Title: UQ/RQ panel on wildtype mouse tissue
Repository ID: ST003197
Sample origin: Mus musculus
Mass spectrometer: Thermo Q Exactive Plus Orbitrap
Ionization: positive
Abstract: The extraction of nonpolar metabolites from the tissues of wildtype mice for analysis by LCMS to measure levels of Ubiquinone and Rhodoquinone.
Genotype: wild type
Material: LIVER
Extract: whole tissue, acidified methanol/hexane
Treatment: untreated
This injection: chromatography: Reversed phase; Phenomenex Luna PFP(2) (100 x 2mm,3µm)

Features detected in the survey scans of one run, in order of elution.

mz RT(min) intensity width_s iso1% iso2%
609.759 9.73 1.4e4 2 - -
845.430 9.73 2.6e4 2 - -
622.749 9.73 2.0e4 1 - -
616.800 9.73 1.6e4 1 - -
909.405 9.73 1.4e4 1 - -
610.740 9.73 2.3e4 3 - -
839.652 9.73 1.8e4 2 - -
602.777 9.73 1.4e4 2 - -
935.435 9.73 2.8e4 4 - -
604.775 9.73 1.7e4 2 - -
868.703 9.74 2.0e4 2 - -
865.446 9.74 3.1e4 0 - -
925.391 9.74 2.3e4 2 - -
897.763 9.74 2.8e4 2 - -
921.741 9.74 2.4e4 2 - -
987.359 9.74 2.0e4 2 78 -
936.420 9.74 1.7e4 3 - -
641.359 9.74 2.2e4 16 - -
950.328 9.74 2.1e4 3 - -
953.364 9.74 1.7e4 1 83 -
898.750 9.74 1.6e4 2 - -
609.144 9.74 1.4e4 2 80 -
608.136 9.74 1.3e4 1 - -
969.369 9.75 3.4e4 4 - -
980.371 9.75 3.1e4 3 75 -
808.939 9.75 2.8e4 3 - -
807.404 9.75 2.6e4 3 - -
845.449 9.75 2.6e4 3 - -
942.375 9.75 2.6e4 1 - -
855.737 9.75 1.8e4 2 - -
973.379 9.75 1.6e4 2 - -
844.692 9.75 1.5e4 2 - -
632.632 9.75 1.5e4 2 - -
920.732 9.75 1.5e4 2 - -
920.358 9.75 2.9e4 5 - -
808.928 9.75 2.5e4 3 124 -
602.523 9.75 2.2e4 3 - -
767.976 9.75 1.9e4 3 50 -
685.419 9.75 1.9e4 3 - -
812.471 9.75 3.0e4 2 - -
811.608 9.75 2.9e4 5 - -
968.364 9.75 2.6e4 2 - -
967.371 9.75 2.5e4 4 - -
840.940 9.75 2.0e4 2 - -
773.540 9.75 1.8e4 3 - -
772.423 9.75 1.8e4 3 - -
891.432 9.75 1.8e4 1 - -
963.362 9.75 1.5e4 1 - -
760.598 9.75 3.3e4 3 - -
943.355 9.75 2.6e4 3 - -
852.449 9.75 2.5e4 1 82 -
770.434 9.75 2.4e4 2 - -
891.694 9.75 2.3e4 1 - -
787.615 9.75 2.0e4 2 - -
807.939 9.75 1.9e4 2 - -
761.592 9.75 1.8e4 5 - -
888.425 9.75 1.6e4 1 - -
834.953 9.75 1.4e4 3 162 -
956.360 9.75 1.3e4 3 - -
701.410 9.76 3.1e4 1 - -
905.437 9.76 2.9e4 1 67 -
881.434 9.76 2.8e4 2 - -
771.432 9.76 2.5e4 2 - -
869.713 9.76 2.3e4 1 - -
727.510 9.76 2.0e4 4 - -
872.717 9.76 2.0e4 2 - -
871.434 9.76 1.7e4 2 - -
902.393 9.76 1.6e4 1 - -
775.510 9.76 3.0e4 3 - -
815.553 9.76 2.9e4 2 - -
822.949 9.76 2.7e4 3 49 -
844.445 9.76 2.6e4 4 - -
805.978 9.76 2.3e4 1 118 -
754.529 9.76 2.1e4 4 - -
829.451 9.76 1.9e4 2 113 -
770.989 9.76 1.9e4 3 - -
773.523 9.76 1.7e4 4 - -
790.972 9.76 1.7e4 2 - -
941.354 9.76 3.0e4 2 - -
957.338 9.76 2.4e4 2 - -
850.460 9.76 2.3e4 1 66 -
830.951 9.76 2.3e4 3 - -
799.457 9.76 2.3e4 3 - -
869.447 9.76 2.2e4 3 - -
894.715 9.76 2.1e4 1 - -
827.941 9.76 1.7e4 2 - -
978.363 9.76 1.6e4 2 - -
777.012 9.76 1.4e4 1 - -
826.438 9.76 2.8e4 2 71 -
958.347 9.76 2.6e4 4 - -
600.502 9.76 2.2e4 1 - -
870.710 9.76 1.6e4 1 - -
842.947 9.76 1.5e4 2 128 -
703.527 9.76 1.4e4 1 - -
817.437 9.77 3.0e4 3 - -
862.431 9.77 2.8e4 3 - -
811.452 9.77 2.7e4 3 146 -
736.495 9.77 2.4e4 6 - -
685.401 9.77 2.2e4 1 - -
849.947 9.77 1.4e4 4 - -
